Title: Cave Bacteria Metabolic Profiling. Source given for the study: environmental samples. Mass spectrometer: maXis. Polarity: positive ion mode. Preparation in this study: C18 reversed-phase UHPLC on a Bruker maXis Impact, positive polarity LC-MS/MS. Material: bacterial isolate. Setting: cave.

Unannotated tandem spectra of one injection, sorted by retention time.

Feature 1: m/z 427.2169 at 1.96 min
215.1383  100% | 185.0905  16% | 140.0694  16% | 169.1336  16% | 187.1033  14% | 229.1521  13% | 251.1398  12% | 216.1408  12% | 197.1260  11% | 156.0748  11% | 112.0744  9% | 129.1008  9% | 139.0864  9% | 245.1079  9% | 211.1418  8% | 217.1178  8% | 195.1123  8% | 110.0723  8% | 195.0730  8% | 282.1115  8% | 130.0645  7% | 203.0969  7% | 86.0940  7% | 279.1497  7% | 297.1279  7% | 167.0820  7% | 284.1378  7% | 183.1479  7% | 144.0803  7% | 264.1310  6% | 267.1090  6% | 223.0671  6% | 271.0995  6% | 226.1219  6% | 244.1259  6% | 153.1015  6%

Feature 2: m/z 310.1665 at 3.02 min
181.0757  100% | 244.1649  48% | 217.1324  30% | 120.0807  25% | 147.1126  25% | 129.1021  17% | 130.0863  16% | 154.0646  13% | 182.0780  11% | 308.1022  11% | 84.0812  10% | 247.0845  10% | 245.1242  9% | 110.0719  8% | 262.0966  8% | 104.0531  7% | 219.0899  7% | 130.0646  7% | 226.1549  7% | 218.1410  7% | 300.1697  7% | 245.1687  6% | 264.1120  6% | 249.0856  4% | 217.0797  4% | 209.1264  4% | 290.0927  4% | 91.0553  4% | 183.0804  3% | 86.0975  3% | 121.0820  3% | 185.0769  3% | 251.1102  3% | 199.1160  3% | 248.0887  3% | 103.0552  3%

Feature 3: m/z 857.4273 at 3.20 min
643.3298  100% | 284.1241  72% | 397.2083  53% | 644.3308  44% | 496.2755  28% | 857.4269  21% | 369.2111  17% | 611.3034  15% | 155.0820  12% | 398.2101  12% | 710.3715  12% | 497.2784  9% | 285.1269  9% | 230.1133  9% | 314.1708  8% | 256.1292  7% | 468.2818  7% | 645.3326  7% | 498.2195  6% | 213.1563  6% | 229.1537  5% | 553.3298  5% | 243.1352  5% | 612.3033  5% | 245.1161  4% | 244.1296  4% | 610.3213  4% | 212.1032  4% | 186.1235  4% | 370.2142  4% | 498.2745  4% | 711.3735  4% | 247.1278  4% | 203.1036  3% | 231.0966  3% | 217.1189  3%

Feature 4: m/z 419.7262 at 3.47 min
155.0819  100% | 230.1129  90% | 183.1488  74% | 217.1332  62% | 213.0865  37% | 337.2224  36% | 245.1283  36% | 252.1331  33% | 240.1708  24% | 120.0805  21% | 399.2024  20% | 127.0867  18% | 231.1207  17% | 365.2176  12% | 133.0612  11% | 156.0840  10% | 338.2263  9% | 371.2036  9% | 138.1283  8% | 184.1523  8% | 116.0714  8% | 302.1494  7% | 218.1368  6% | 285.1952  6% | 246.1319  5% | 224.1404  5% | 257.1274  5% | 110.0710  5% | 342.1826  4% | 400.2014  4% | 188.1439  4% | 349.1849  4% | 284.1375  4% | 268.1652  4% | 214.0908  3% | 211.1441  3%

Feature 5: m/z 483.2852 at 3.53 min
215.1388  100% | 183.1486  22% | 211.1427  22% | 308.1962  19% | 481.2028  18% | 216.1405  15% | 155.0826  14% | 391.2352  13% | 229.1568  12% | 127.0874  11% | 272.1565  11% | 195.1122  11% | 120.0798  11% | 86.0982  10% | 212.1041  10% | 126.0546  9% | 384.1521  9% | 409.2431  9% | 338.1481  9% | 312.1889  8% | 110.0707  8% | 217.1359  7% | 116.0728  7% | 185.1270  7% | 237.0811  7% | 255.1399  7% | 230.1114  6% | 233.1341  6% | 316.1839  6% | 213.0882  6% | 426.2688  6% | 98.0616  6% | 213.1564  6% | 440.2490  6% | 167.1154  6% | 169.1346  6%

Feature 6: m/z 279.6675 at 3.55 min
120.0809  100% | 171.1490  34% | 182.1168  28% | 103.0550  20% | 199.1448  15% | 169.1329  10% | 180.1036  10% | 263.1388  10% | 166.0848  8% | 131.0495  7% | 121.0841  6% | 86.0959  6% | 165.0755  6% | 98.0591  6% | 172.1535  6% | 214.0436  5% | 167.1153  5% | 129.1030  5% | 195.1133  5% | 136.0515  5% | 146.0597  5% | 149.0216  4% | 118.0660  4% | 84.0813  4% | 183.1194  4% | 91.0543  4% | 235.1139  4% | 127.0834  4% | 155.1192  4% | 132.0792  4% | 110.0698  4% | 264.1394  4% | 126.0538  4% | 197.1300  3% | 165.1303  3% | 164.0725  3%

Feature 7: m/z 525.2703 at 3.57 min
263.1394  100% | 136.0762  38% | 235.1442  14% | 264.1418  13% | 215.1388  3% | 217.1331  3% | 166.0864  3% | 426.2009  3% | 137.0793  3% | 236.1462  3% | 265.1441  2% | 120.0804  2% | 229.1528  1% | 233.1290  1% | 171.1489  1% | 199.1448  1% | 261.1225  1% | 119.0493  1%

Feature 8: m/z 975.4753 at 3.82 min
326.2079  100% | 975.4752  76% | 650.2759  67% | 860.4107  32% | 622.2826  26% | 509.1987  22% | 651.2772  21% | 206.0916  19% | 600.3474  19% | 134.0704  18% | 275.1490  17% | 229.1517  16% | 485.2838  16% | 247.1538  16% | 653.3581  16% | 183.1506  15% | 374.1783  14% | 211.1428  13% | 314.1690  13% | 230.1123  13% | 475.2335  13% | 360.1949  13% | 344.1830  13% | 861.4221  12% | 440.2540  10% | 327.2110  9% | 231.0956  9% | 244.1287  9% | 346.1820  9% | 601.3535  9% | 217.1236  8% | 828.3952  8% | 510.1977  8% | 375.1830  8% | 453.2426  8% | 440.2952  8%

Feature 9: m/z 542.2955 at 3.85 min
215.1379  100% | 213.1592  41% | 229.1543  26% | 185.1638  26% | 183.1500  20% | 201.1247  15% | 216.1417  14% | 282.1613  14% | 110.0720  13% | 86.0969  12% | 244.1300  12% | 351.2003  12% | 116.0730  10% | 171.1483  9% | 211.1436  9% | 300.1570  9% | 185.1280  9% | 213.1215  9% | 120.0805  9% | 181.0953  8% | 136.0762  7% | 197.1272  7% | 169.1335  7% | 157.1346  7% | 184.1508  7% | 217.1335  7% | 186.1661  6% | 229.1207  6% | 214.1637  6% | 129.1030  6% | 156.0760  6% | 328.2202  6% | 263.1368  6% | 266.1121  6% | 175.1209  6% | 524.2836  6%

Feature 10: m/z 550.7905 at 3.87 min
230.1129  100% | 183.1483  50% | 337.2218  38% | 155.0816  37% | 136.0754  37% | 217.1335  32% | 365.2169  30% | 213.0866  29% | 245.1276  21% | 235.1435  20% | 252.1320  19% | 211.1425  19% | 229.1537  18% | 120.0806  18% | 231.1162  17% | 116.0707  16% | 169.1326  15% | 240.1691  14% | 239.1738  14% | 197.1269  12% | 263.1390  12% | 399.1995  12% | 133.0598  11% | 211.1809  11% | 338.2257  10% | 326.2041  8% | 366.2162  7% | 439.2870  7% | 215.1398  7% | 244.1273  6% | 127.0862  6% | 233.1290  6% | 184.1529  6% | 261.1235  5% | 227.1086  5% | 156.0797  5%

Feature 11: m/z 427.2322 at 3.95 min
130.0651  100% | 169.0761  64% | 298.1757  58% | 314.1485  41% | 225.1383  33% | 282.1598  20% | 427.2320  18% | 155.0600  15% | 131.0679  13% | 181.0970  12% | 199.1064  11% | 310.1537  10% | 169.1328  10% | 299.1795  10% | 397.2426  9% | 197.1285  9% | 170.0784  9% | 315.1515  8% | 120.0809  8% | 86.0961  8% | 268.1447  8% | 171.1097  7% | 226.1430  7% | 263.1395  7% | 296.1911  7% | 157.0761  7% | 270.1792  6% | 175.1082  6% | 229.1553  5% | 263.0815  5% | 227.1522  4% | 280.1660  4% | 125.0343  4% | 283.1611  3% | 198.1301  3% | 153.1003  3%

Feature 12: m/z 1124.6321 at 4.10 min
926.4955  100% | 1124.6311  79% | 781.4584  67% | 927.4998  54% | 583.3225  45% | 782.4626  27% | 455.2635  19% | 584.3270  19% | 928.5009  18% | 342.1797  15% | 344.1829  15% | 653.3978  12% | 472.2395  12% | 472.2859  9% | 683.3898  7% | 682.3919  7% | 454.2296  7% | 783.4574  6% | 247.1265  5% | 455.2077  5% | 486.2701  5% | 555.3239  5% | 654.3987  5% | 120.0803  5% | 829.4456  5% | 1121.6318  4% | 473.2419  4% | 343.1810  4% | 554.3310  4% | 585.3239  4% | 909.4688  4% | 199.1458  4% | 753.4628  4% | 1007.5602  4% | 929.4990  4% | 809.4177  4%

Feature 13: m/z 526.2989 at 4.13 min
215.1389  100% | 171.0916  74% | 227.1541  58% | 395.2231  51% | 229.1554  46% | 413.2161  43% | 181.0964  42% | 268.1447  32% | 312.1711  31% | 526.3022  28% | 120.0818  26% | 158.0842  24% | 144.0801  20% | 216.1408  20% | 267.1465  17% | 284.1775  17% | 116.0696  16% | 228.1572  16% | 414.2197  16% | 199.0880  15% | 244.1302  15% | 183.1498  14% | 130.0651  13% | 172.0960  13% | 349.2217  12% | 129.1028  12% | 269.1470  11% | 396.2283  11% | 285.1790  10% | 245.1293  10% | 252.1414  10% | 278.1496  10% | 410.2249  10% | 217.1337  10% | 255.1421  10% | 127.0842  9%

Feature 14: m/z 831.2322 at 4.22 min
831.2321  100% | 326.2063  27% | 229.1529  20% | 383.2295  18% | 360.1858  18% | 244.1278  15% | 230.1147  15% | 263.1399  10% | 120.0818  10% | 211.1409  9% | 361.1899  9% | 183.1492  9% | 217.1275  8% | 116.0720  8% | 129.1028  7% | 233.1282  7% | 199.1080  6% | 790.4014  6% | 268.1609  6% | 229.1160  6% | 228.1237  6% | 230.1528  6% | 409.2882  6% | 226.1157  6% | 435.1629  6% | 454.1832  6% | 212.1360  6% | 344.1830  6% | 235.1098  6% | 324.1613  6% | 262.1385  6% | 147.0777  5% | 159.0895  5% | 181.1358  5% | 395.1618  5% | 412.2116  5%

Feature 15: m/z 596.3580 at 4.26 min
244.1286  100% | 147.0757  36% | 245.1292  33% | 441.2459  30% | 554.3300  20% | 342.1801  18% | 171.1466  16% | 255.1141  15% | 227.1049  11% | 120.0803  11% | 217.1327  11% | 360.1919  10% | 263.1375  10% | 229.1519  9% | 413.2528  9% | 555.3359  8% | 136.0753  8% | 116.0689  7% | 167.1173  7% | 442.2458  7% | 343.1853  7% | 126.0544  7% | 195.1122  7% | 183.1476  6% | 211.1405  6% | 526.3358  6% | 130.0506  6% | 457.2778  6% | 283.1072  6% | 344.1909  6% | 148.0752  5% | 314.1778  5% | 155.0825  5% | 110.0744  5% | 184.1478  5% | 213.0889  5%

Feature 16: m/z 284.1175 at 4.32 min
284.1165  100% | 185.0695  12% | 115.0510  6% | 142.0657  6% | 120.0827  6% | 140.0537  6% | 95.0601  5% | 167.0595  4% | 231.0672  4% | 157.1069  4% | 168.0656  4% | 249.1315  4% | 129.1069  4% | 256.0974  3% | 140.0802  3% | 232.1358  3% | 218.0957  3% | 205.0689  3% | 282.0995  3% | 102.0952  3% | 110.0725  3% | 188.1082  3% | 239.0883  3% | 110.0973  3% | 130.0128  3% | 179.1140  3% | 237.1069  3% | 154.0082  3% | 130.0625  3% | 170.1069  3% | 257.1028  3% | 215.1963  3% | 191.0833  3% | 224.0915  3% | 246.1286  3% | 253.1762  3%

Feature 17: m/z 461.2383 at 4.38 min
110.0711  100% | 150.0576  37% | 245.1117  35% | 363.1777  31% | 183.1491  30% | 235.1174  30% | 296.1592  30% | 266.1243  30% | 195.1128  28% | 267.1223  26% | 132.0814  26% | 405.7278  25% | 126.0566  24% | 249.0954  24% | 229.1529  24% | 162.0915  24% | 252.1426  23% | 231.1166  23% | 304.1076  22% | 133.0308  22% | 120.0789  21% | 315.1517  21% | 198.0927  19% | 132.1035  19% | 278.1496  19% | 173.0695  19% | 167.1160  19% | 198.1250  19% | 172.1147  18% | 129.1017  18% | 294.1203  18% | 366.1788  18% | 206.0806  18% | 159.0918  18% | 341.1623  17% | 261.1522  17%

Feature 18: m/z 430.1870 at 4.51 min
394.1944  100% | 310.1463  85% | 394.6954  77% | 259.1219  47% | 110.0715  43% | 116.0687  41% | 356.1666  31% | 346.1666  30% | 149.0680  28% | 430.1839  26% | 319.6543  25% | 169.0741  24% | 194.1135  24% | 250.0962  23% | 214.0868  22% | 365.1649  22% | 156.0825  21% | 385.6891  21% | 239.1006  21% | 385.1693  21% | 300.1436  20% | 218.1022  20% | 384.1624  20% | 360.1647  20% | 373.1653  20% | 120.0768  19% | 292.1494  19% | 129.1029  19% | 158.0953  18% | 381.1835  18% | 125.0722  18% | 395.1949  18% | 345.1628  18% | 364.1573  18% | 372.1744  18% | 195.1113  18%

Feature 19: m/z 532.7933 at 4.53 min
263.1392  100% | 441.2498  77% | 342.1800  77% | 217.1300  64% | 120.0804  51% | 136.0759  42% | 442.2548  39% | 171.1480  39% | 245.1260  37% | 413.2557  34% | 531.2742  31% | 188.1043  28% | 126.0566  28% | 343.1843  28% | 418.1938  26% | 195.1098  25% | 229.1559  25% | 167.1185  25% | 344.1966  24% | 116.0708  23% | 348.1871  23% | 129.1010  22% | 257.1196  20% | 316.1996  19% | 479.2691  17% | 345.2009  16% | 185.1618  16% | 430.1812  16% | 191.1260  15% | 321.1444  15% | 150.0598  15% | 264.1400  14% | 138.0852  13% | 351.1837  13% | 130.0636  13% | 489.2750  13%

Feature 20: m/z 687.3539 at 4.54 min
205.0820  100% | 201.1206  84% | 229.1523  84% | 245.1270  79% | 183.1489  69% | 116.0681  65% | 331.1371  65% | 211.1442  60% | 199.1774  55% | 455.2120  52% | 332.1454  50% | 244.1287  45% | 104.0547  41% | 86.0973  40% | 227.1740  39% | 326.2038  38% | 359.1300  36% | 173.1245  33% | 360.1331  33% | 342.1797  33% | 110.0691  32% | 229.1135  32% | 121.0874  31% | 344.1396  31% | 587.2404  30% | 120.0804  30% | 472.2264  30% | 129.1002  30% | 579.2622  29% | 130.0505  29% | 155.0916  29% | 134.0409  29% | 215.1413  28% | 230.1142  28% | 419.7218  28% | 602.2642  28%

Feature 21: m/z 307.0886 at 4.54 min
307.0892  100% | 182.0825  57% | 106.0650  38% | 183.0907  38% | 110.0713  21% | 107.0855  19% | 127.0943  19% | 129.0989  18% | 283.1500  17% | 174.9947  17% | 120.0768  16% | 263.0757  15% | 289.2191  15% | 219.0114  14% | 81.0559  14% | 229.1504  14% | 144.0461  13% | 105.8815  13% | 159.1174  13% | 138.0617  12% | 118.0726  12% | 140.0048  12% | 181.0810  12% | 242.1748  12% | 123.1169  12% | 157.0946  11% | 165.1452  11% | 107.0670  11% | 182.1772  11% | 184.1732  11% | 252.0577  11% | 259.1277  11% | 143.0743  11% | 291.0038  11% | 95.0838  10% | 146.0594  10%

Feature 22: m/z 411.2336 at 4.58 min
252.1486  100% | 411.2376  63% | 266.1623  35% | 253.1521  22% | 296.1038  15% | 197.0954  14% | 298.1579  14% | 237.1233  14% | 156.0848  12% | 129.1006  11% | 155.0813  10% | 120.0807  10% | 167.0582  9% | 198.1004  9% | 236.1154  9% | 225.1292  8% | 181.0999  8% | 185.0882  8% | 219.0125  8% | 239.1218  8% | 365.2328  8% | 172.1092  8% | 245.1333  7% | 168.0978  7% | 237.0671  7% | 277.1395  7% | 222.0998  7% | 196.0849  7% | 280.1443  7% | 238.1313  7% | 329.1702  7% | 328.1648  7% | 337.2200  7% | 113.0746  7% | 116.0686  6% | 195.0609  6%

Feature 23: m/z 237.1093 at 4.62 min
150.1150  100% | 115.0894  16% | 139.0890  16% | 81.9639  15% | 163.0818  14% | 142.0709  14% | 120.0450  13% | 105.0334  13% | 112.0917  12% | 137.0849  12% | 150.0914  12% | 122.0825  11% | 150.1478  11% | 129.1055  11% | 144.1009  11% | 177.1495  11% | 237.1129  11% | 135.0858  11% | 181.1161  11% | 151.1187  10% | 169.1438  10% | 155.0434  10% | 231.1311  10% | 149.1078  10% | 170.9445  10% | 136.0767  10% | 132.0812  10% | 143.9840  10% | 156.0773  10% | 121.0698  9% | 167.0563  9% | 196.1057  9% | 84.0811  9% | 126.0744  9% | 167.1488  9% | 184.0815  9%

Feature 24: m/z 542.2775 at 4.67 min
187.1045  100% | 213.0860  88% | 233.1374  87% | 155.0809  86% | 229.1529  85% | 183.1494  82% | 136.0752  72% | 533.2491  64% | 116.0709  61% | 337.2208  60% | 245.1247  58% | 255.1104  56% | 261.1321  56% | 475.2191  50% | 120.0805  46% | 284.1593  45% | 217.1326  45% | 129.1018  44% | 244.1316  39% | 215.0858  38% | 141.0997  37% | 312.1550  36% | 252.1322  36% | 263.1417  35% | 211.1433  33% | 214.0908  33% | 359.1840  32% | 199.1067  32% | 302.1461  32% | 120.0550  31% | 218.0876  31% | 188.1031  31% | 184.1501  28% | 447.2149  28% | 209.1624  28% | 167.0806  27%

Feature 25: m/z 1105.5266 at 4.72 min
1105.5277  100% | 229.1561  6% | 230.1208  6% | 1084.5530  5% | 365.2162  4% | 743.2603  4% | 1085.5659  4% | 360.0963  3% | 636.2387  3% | 659.7104  3% | 1032.0486  3% | 326.2079  3% | 689.3570  3% | 103.0555  3% | 220.0550  3% | 744.2538  3% | 353.2255  3% | 913.1440  3% | 769.2845  3% | 1077.5471  3% | 361.2024  3% | 1030.9788  3% | 186.0880  3% | 315.1672  3% | 400.1507  3% | 483.1718  3% | 594.3251  2% | 698.5782  2% | 129.1010  2% | 183.1145  2% | 231.1456  2% | 627.2059  2% | 716.1241  2% | 823.4014  2% | 1046.4601  2% | 211.1364  2%

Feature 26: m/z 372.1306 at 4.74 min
95.0124  100% | 287.1065  92% | 280.1005  67% | 146.0341  58% | 231.1223  57% | 266.1070  51% | 310.1082  50% | 257.0676  49% | 163.0619  47% | 278.1047  47% | 248.0938  45% | 246.1024  43% | 226.1081  42% | 273.1138  40% | 282.1184  35% | 221.1028  35% | 267.1096  33% | 271.0981  32% | 222.0963  30% | 372.1324  30% | 264.1033  30% | 269.0994  29% | 241.1019  29% | 257.0983  27% | 235.1037  27% | 275.1153  26% | 292.1007  26% | 232.1108  26% | 238.1077  26% | 212.0461  25% | 281.1100  24% | 234.1064  24% | 229.1000  24% | 256.1150  24% | 274.1167  24% | 258.1084  23%

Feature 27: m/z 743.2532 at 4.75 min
381.1286  100% | 743.2521  81% | 382.1332  65% | 229.1535  12% | 740.3908  10% | 360.1945  9% | 383.1349  9% | 741.3769  6% | 326.1998  6% | 120.0805  6% | 230.1549  5% | 384.1337  4% | 562.2444  4% | 385.2226  4% | 387.1910  4% | 383.1870  4% | 303.1196  4% | 383.2364  4% | 245.1135  4% | 217.1161  4% | 514.1596  4% | 488.2183  3% | 201.1208  3% | 86.1072  3% | 685.2504  3% | 117.0767  3% | 368.1556  3% | 314.1712  3% | 230.1102  3% | 264.1353  3% | 244.1263  3% | 267.0652  3% | 303.1795  3% | 211.1482  3% | 385.1625  3% | 454.2393  3%

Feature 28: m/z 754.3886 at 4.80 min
754.3903  100% | 752.3975  12% | 512.2657  11% | 229.1542  7% | 737.3715  6% | 594.2649  6% | 263.1447  6% | 410.1846  5% | 183.1505  5% | 412.1590  5% | 147.0763  5% | 395.1671  5% | 428.2216  5% | 129.1023  4% | 116.0713  4% | 245.1348  4% | 281.0587  4% | 567.2803  4% | 379.1454  4% | 414.1960  4% | 231.1156  4% | 595.2729  4% | 211.1397  4% | 215.1439  4% | 227.1053  4% | 413.1749  4% | 566.2778  4% | 596.2687  4% | 227.0762  4% | 595.2606  4% | 736.3804  4% | 230.1120  4% | 366.1495  4% | 244.1310  4% | 368.1806  4% | 171.9706  4%

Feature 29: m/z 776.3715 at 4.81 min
776.3693  100% | 326.2038  16% | 229.1525  13% | 263.1366  9% | 435.1500  7% | 774.3740  7% | 634.2541  7% | 290.1736  7% | 217.1258  6% | 436.1493  5% | 187.1038  5% | 233.1201  5% | 417.1320  4% | 244.1237  4% | 372.2012  4% | 451.2071  4% | 116.0703  4% | 627.2858  4% | 345.1877  4% | 261.1161  4% | 341.1911  4% | 376.1823  4% | 295.1466  4% | 129.1078  4% | 423.1754  4% | 408.2329  4% | 460.2368  4% | 235.0118  3% | 391.1481  3% | 515.2601  3% | 419.1337  3% | 230.1155  3% | 664.4211  3% | 243.1458  3% | 648.2834  3% | 177.1090  3%

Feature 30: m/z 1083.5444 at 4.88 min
1083.5431  100% | 337.2196  39% | 365.2156  29% | 609.3347  27% | 245.1259  25% | 577.2885  21% | 230.1101  20% | 839.4377  19% | 211.1473  17% | 725.3041  15% | 1056.5964  13% | 744.6046  12% | 677.3690  12% | 689.3256  12% | 312.1499  12% | 647.8277  11% | 144.1271  11% | 719.3456  11% | 162.0763  11% | 214.1128  11% | 363.3806  11% | 689.6649  11% | 215.1368  11% | 198.0869  11% | 420.2135  11% | 186.1226  10% | 713.7850  10% | 229.1527  10% | 263.1078  10% | 1073.0026  10% | 342.2000  10% | 419.1878  10% | 447.1584  10% | 1055.5487  10% | 709.8875  10% | 735.4123  10%

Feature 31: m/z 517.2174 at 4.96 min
374.1601  100% | 375.1629  23% | 257.1019  17% | 275.1144  13% | 261.0755  13% | 307.0819  13% | 289.0705  8% | 187.0598  8% | 164.0431  7% | 402.1571  7% | 231.1270  6% | 279.0883  5% | 376.1671  4% | 235.1133  4% | 308.0846  4% | 146.0357  4% | 239.0925  3% | 120.0803  3% | 258.1068  3% | 356.1499  3% | 145.0546  3% | 318.0959  3% | 449.5029  3% | 110.0713  2% | 173.1258  2% | 229.1070  2% | 440.2376  2% | 280.0870  2% | 359.2408  2% | 204.7729  2% | 84.0814  2% | 320.2153  2% | 86.0978  2% | 129.1039  2% | 211.1016  2% | 136.0550  2%

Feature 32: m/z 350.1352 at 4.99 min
262.1194  100% | 258.1066  85% | 238.1088  76% | 202.0994  59% | 288.1183  58% | 244.1088  58% | 232.1090  54% | 274.1225  51% | 235.1020  41% | 208.1007  40% | 268.1189  40% | 237.1020  35% | 215.1048  35% | 239.1148  34% | 265.1147  32% | 226.0995  31% | 245.1157  31% | 297.1210  31% | 279.1150  30% | 214.0988  30% | 270.1074  29% | 222.1135  29% | 253.1132  29% | 228.0980  27% | 275.1278  27% | 249.1038  26% | 256.1115  25% | 257.1197  24% | 267.1136  23% | 247.1044  22% | 252.1098  19% | 209.1043  19% | 260.1012  18% | 281.1098  18% | 251.0986  17% | 227.1042  17%

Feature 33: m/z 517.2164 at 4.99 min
374.1600  100% | 375.1612  21% | 307.0836  17% | 187.0605  12% | 261.0762  12% | 257.1024  11% | 275.1123  11% | 262.0848  9% | 402.1490  7% | 289.0700  7% | 110.0698  7% | 116.0736  7% | 276.1090  6% | 231.1275  5% | 130.0642  5% | 279.0792  5% | 149.0506  5% | 183.1464  5% | 215.1574  5% | 232.1259  5% | 328.8024  5% | 121.0896  5% | 243.1427  5% | 165.1018  4% | 122.0737  4% | 144.0556  4% | 346.6712  4% | 352.1169  4% | 174.0703  4% | 459.1586  4% | 145.0402  4% | 171.0025  4% | 209.0991  4% | 215.1175  4% | 50.9424  4% | 259.1475  4%

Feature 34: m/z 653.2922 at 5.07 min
324.0962  100% | 296.1016  82% | 217.1152  76% | 298.1494  54% | 325.0960  47% | 281.1256  44% | 185.0717  32% | 326.2080  29% | 229.1510  25% | 560.7748  25% | 438.1850  24% | 437.1818  23% | 215.1353  23% | 580.1921  22% | 326.1410  22% | 211.1434  22% | 156.0795  21% | 229.0981  21% | 326.0937  21% | 391.1675  21% | 212.0729  20% | 96.0787  20% | 195.0611  20% | 249.1500  20% | 263.1335  20% | 320.7032  20% | 221.1384  19% | 110.0712  19% | 630.2660  19% | 86.1090  19% | 230.1553  18% | 443.6990  18% | 323.1748  18% | 537.2251  18% | 438.6829  17% | 309.1337  17%

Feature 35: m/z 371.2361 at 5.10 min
371.2387  100% | 266.1263  61% | 167.0582  21% | 195.0560  19% | 130.0677  18% | 110.0743  18% | 211.0480  18% | 355.9509  17% | 129.1040  15% | 206.0543  15% | 299.1263  15% | 267.1284  15% | 300.0931  14% | 243.9409  14% | 248.1152  14% | 185.0723  13% | 228.0732  13% | 211.1442  13% | 229.1512  12% | 213.0659  12% | 229.0629  12% | 319.1494  11% | 181.0784  11% | 100.9675  10% | 200.1147  10% | 257.0575  10% | 110.0408  10% | 162.0661  10% | 125.0453  9% | 222.1188  9% | 215.1552  9% | 350.6646  9% | 113.0660  9% | 327.9637  9% | 333.1342  9% | 84.0464  9%

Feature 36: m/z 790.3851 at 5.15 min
790.3865  100% | 788.3915  13% | 259.0937  12% | 229.1510  11% | 183.1466  11% | 244.1317  10% | 776.4032  10% | 104.0546  10% | 729.9207  10% | 449.1718  9% | 110.0950  9% | 538.3065  9% | 566.7022  9% | 334.1726  8% | 559.3163  8% | 279.1103  8% | 118.0854  8% | 334.1066  8% | 622.0508  8% | 399.8879  7% | 500.1796  7% | 568.1179  7% | 401.0853  7% | 429.2047  7% | 482.7608  7% | 529.1178  7% | 444.2164  7% | 155.0903  7% | 215.0947  7% | 234.1317  7% | 460.7396  7% | 221.1678  7% | 329.1048  7% | 771.5128  7% | 350.0878  7% | 386.1863  7%

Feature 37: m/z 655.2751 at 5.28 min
655.2732  100% | 263.1410  11% | 360.1888  9% | 229.1571  8% | 136.9383  8% | 341.1786  8% | 266.1235  7% | 156.0782  7% | 597.2590  7% | 596.2568  7% | 120.0833  7% | 169.1351  7% | 189.0854  7% | 326.2115  7% | 244.1324  7% | 104.0567  7% | 292.9124  7% | 542.9935  7% | 179.1659  6% | 144.0394  6% | 402.1970  6% | 157.0647  6% | 551.6570  6% | 126.0533  6% | 166.1249  6% | 167.0819  6% | 199.0589  6% | 409.1493  6% | 480.2401  6% | 171.0700  6% | 197.1304  6% | 324.1404  6% | 486.6823  6% | 212.1374  6% | 278.1450  6% | 291.1664  6%

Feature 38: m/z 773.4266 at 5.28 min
773.4276  100% | 771.4295  19% | 110.0721  5% | 273.1065  5% | 545.1170  5% | 111.0650  5% | 183.0849  4% | 587.6276  4% | 199.1094  4% | 400.2354  4% | 443.2746  4% | 512.2639  4% | 149.0630  4% | 229.1252  4% | 609.6335  4% | 129.1032  4% | 463.2008  4% | 415.1194  4% | 728.2497  4% | 208.1057  4% | 333.0474  4% | 346.1458  4% | 494.0507  4% | 564.6482  4% | 752.3484  4% | 157.0123  4% | 300.1567  4% | 326.2122  4% | 357.1714  4% | 465.2351  4% | 171.1523  4% | 199.1823  4% | 373.2349  4% | 617.7930  4% | 667.6476  4% | 360.1906  4%

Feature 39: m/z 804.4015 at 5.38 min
804.4039  100% | 802.4099  9% | 662.3011  4% | 463.1772  2% | 334.2079  2% | 287.1037  2% | 445.1752  2% | 401.1232  2% | 322.0966  2% | 447.1911  2% | 463.2031  2% | 244.1369  2% | 305.0523  2% | 323.0640  1% | 592.2505  1% | 487.7191  1% | 612.1881  1% | 403.1382  1% | 408.1626  1% | 416.1200  1% | 387.1949  1% | 382.1039  1% | 455.1674  1% | 609.2751  1% | 222.1268  1% | 418.1310  1% | 433.2336  1% | 364.2417  1% | 471.2395  1% | 799.9675  1% | 279.0806  1% | 381.6533  1% | 101.0774  1% | 347.2083  1% | 346.0384  1% | 366.1833  1%

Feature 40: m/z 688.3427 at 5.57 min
335.1495  100% | 183.1492  85% | 211.1429  62% | 363.1453  52% | 326.2044  38% | 364.1443  25% | 336.1503  22% | 268.0682  20% | 116.0728  20% | 327.2185  19% | 250.0599  17% | 460.1892  16% | 602.0085  11% | 229.1570  10% | 230.1534  10% | 184.1543  9% | 86.0962  9% | 371.6890  9% | 336.2146  8% | 573.2763  8% | 244.1709  8% | 250.1081  8% | 212.1455  8% | 544.3425  8% | 314.6629  8% | 213.0497  8% | 565.2653  7% | 198.0563  7% | 273.1520  7% | 461.1910  7% | 359.9267  7% | 453.2784  7% | 269.1229  7% | 284.1544  7% | 380.0476  7% | 545.2810  7%
